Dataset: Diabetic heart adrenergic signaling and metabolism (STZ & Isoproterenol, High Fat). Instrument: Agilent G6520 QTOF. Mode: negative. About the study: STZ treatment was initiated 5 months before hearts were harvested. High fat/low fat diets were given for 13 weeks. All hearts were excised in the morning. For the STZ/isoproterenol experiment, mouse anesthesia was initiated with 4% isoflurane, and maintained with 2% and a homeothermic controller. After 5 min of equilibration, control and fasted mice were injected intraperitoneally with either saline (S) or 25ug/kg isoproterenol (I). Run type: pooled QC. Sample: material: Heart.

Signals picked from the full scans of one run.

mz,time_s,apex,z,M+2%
745.470,1979,9.9e2,-,-
695.443,1980,1.3e3,1,-
806.444,1982,9.8e2,-,-
465.117,1983,1.2e3,-,-
805.458,1984,1.3e3,-,-
284.255,1984,9.3e2,-,-
807.451,1984,8.4e2,-,-
253.206,1985,9.5e2,-,-
138.934,1985,8.3e2,-,-
303.221,1986,9.9e2,-,-
778.525,1987,1.1e3,-,-
232.912,1987,9.3e2,-,-
770.516,1990,1.2e3,-,-
728.507,1991,1.0e3,-,-
807.460,1991,9.6e2,-,-
804.454,1992,2.0e3,-,-
601.214,1992,8.4e2,-,-
116.956,1993,1.3e3,-,-
823.542,1993,1.1e3,-,-
745.470,1993,9.8e2,-,-
593.550,1993,8.5e2,-,-
176.038,1995,1.4e3,-,-
479.161,1995,9.9e2,1,-
329.239,1997,1.3e3,-,-
654.456,2000,9.6e2,-,-
702.482,2000,8.4e2,-,-
233.033,2001,1.1e3,-,-
732.492,2001,1.1e3,-,-
120.032,2001,9.1e2,-,-
232.992,2001,8.9e2,-,-
637.188,2001,8.5e2,-,-
442.120,2002,1.3e3,-,-
777.505,2002,1.3e3,-,-
654.530,2002,8.9e2,1,-
146.021,2003,1.1e3,-,-
674.471,2003,8.9e2,-,-
631.524,2004,8.5e2,-,-
823.533,2005,9.1e2,-,-
755.464,2007,1.3e3,-,-
695.451,2007,1.2e3,-,-
247.039,2008,9.2e2,-,-
407.142,2009,1.2e3,-,-
830.467,2014,1.6e3,-,-
726.509,2014,1.3e3,-,-
770.533,2014,1.2e3,-,-
652.556,2014,9.2e2,-,-
247.034,2014,8.7e2,-,-
675.496,2015,3.2e3,-,-
289.050,2015,8.9e2,-,-
232.992,2015,8.7e2,-,-
747.738,2015,8.6e2,-,-
670.560,2015,8.4e2,-,-
786.486,2015,8.3e2,-,-
806.450,2016,1.3e3,-,-
465.114,2016,1.3e3,-,-
872.563,2018,3.6e3,-,-
284.257,2018,8.4e2,-,-
653.456,2022,2.3e3,-,-
823.547,2023,1.1e3,-,-
275.095,2023,8.8e2,-,-
873.563,2024,1.1e3,-,-
652.459,2025,2.3e3,-,-
758.537,2025,1.8e3,-,-
770.524,2025,1.1e3,-,-
676.501,2026,1.5e3,-,-
282.240,2026,1.3e3,-,-
831.469,2026,1.2e3,-,-
793.282,2027,8.5e2,-,-
808.555,2028,2.9e3,-,-
841.549,2029,1.5e3,-,-
779.523,2029,8.6e2,-,-
655.534,2030,9.1e2,-,-
803.553,2031,8.4e2,-,-
854.540,2032,8.8e2,-,-
247.036,2034,9.8e2,-,-
804.449,2034,8.5e2,-,-
654.521,2037,1.3e3,-,-
745.470,2037,1.0e3,-,-
759.527,2037,8.9e2,-,-
289.047,2038,1.1e3,-,-
798.499,2038,9.3e2,-,-
391.273,2038,8.5e2,-,-
141.009,2038,8.5e2,-,-
779.535,2039,8.8e2,1,-
637.191,2040,9.8e2,-,-
465.112,2041,1.2e3,-,-
745.462,2041,1.2e3,-,-
716.494,2041,1.1e3,-,-
866.541,2042,1.7e3,1,-
779.521,2042,1.0e3,1,-
781.487,2043,9.2e2,-,-
809.557,2044,1.6e3,-,-
654.457,2044,1.1e3,-,-
798.507,2044,8.9e2,-,-
742.507,2045,1.2e3,-,-
668.554,2045,1.1e3,-,-
840.545,2047,2.3e3,-,-
285.088,2047,1.5e3,-,-
116.957,2047,1.1e3,-,-
873.569,2050,1.4e3,-,-
744.528,2050,9.7e2,-,-
802.536,2052,1.2e3,-,-
838.531,2052,1.1e3,-,-
465.118,2052,1.0e3,-,-
741.504,2053,3.9e3,-,-
727.511,2053,1.2e3,-,-
684.575,2054,9.1e2,-,-
316.868,2054,9.0e2,-,-
282.241,2055,1.3e3,-,-
407.143,2055,8.2e2,-,-
873.572,2056,1.0e3,-,-
809.562,2060,1.2e3,-,-
329.242,2060,9.4e2,-,-
676.493,2064,1.2e3,-,-
289.044,2064,8.3e2,-,-
465.116,2065,1.1e3,-,-
657.548,2065,8.3e2,-,-
247.038,2069,1.0e3,-,-
684.568,2074,9.1e2,-,-
711.917,2074,8.6e2,-,-
465.118,2075,1.0e3,-,-
407.142,2075,8.4e2,-,-
284.255,2076,9.3e2,-,-
675.475,2078,1.8e3,-,-
257.913,2078,9.5e2,-,-
233.034,2082,9.0e2,-,-
808.543,2083,1.0e3,-,-
670.561,2084,1.4e3,-,-
442.120,2086,1.4e3,-,-
849.565,2086,1.1e3,-,-
878.537,2091,8.3e2,-,-
232.994,2092,9.2e2,-,-
771.553,2093,1.2e3,-,-
